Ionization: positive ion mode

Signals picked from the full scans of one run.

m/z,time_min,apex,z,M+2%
110.519,9.66,6.7e0,-,-
110.016,9.66,3.9e1,-,-
249.043,9.67,3.0e0,-,-
112.517,9.68,2.0e1,-,-
127.970,9.68,1.2e1,-,-
129.027,9.68,2.4e0,-,-
186.965,9.69,8.2e1,-,-
115.962,9.69,2.4e1,-,-
140.961,9.69,9.7e0,-,-
224.009,9.69,6.1e0,-,-
143.963,9.70,2.9e1,-,-
282.902,9.70,1.1e1,-,-
102.091,9.70,1.0e1,-,-
101.504,9.70,7.1e0,-,-
453.796,9.70,6.3e0,-,-
139.984,9.71,4.4e1,-,-
117.963,9.71,1.8e1,-,-
149.029,9.71,3.0e0,-,-
141.961,9.72,9.6e1,-,-
133.922,9.72,4.1e0,-,-
182.982,9.73,4.0e1,-,-
255.924,9.73,3.0e0,-,-
110.019,9.74,4.5e1,-,-
111.518,9.74,2.4e1,-,-
179.006,9.75,5.3e0,-,-
114.089,9.75,4.1e0,-,-
128.954,9.76,8.5e1,-,-
115.968,9.76,3.2e1,-,-
101.961,9.77,7.1e0,-,-
186.961,9.78,8.5e1,-,-
370.871,9.78,3.0e0,-,-
241.885,9.79,4.1e1,-,-
113.016,9.79,2.0e1,-,-
256.906,9.79,1.2e1,-,-
163.990,9.79,8.7e0,-,-
110.020,9.82,5.2e1,-,-
114.077,9.82,1.4e1,-,-
125.974,9.82,8.1e0,-,-
275.210,9.83,4.1e0,-,-
213.906,9.85,9.7e0,-,-
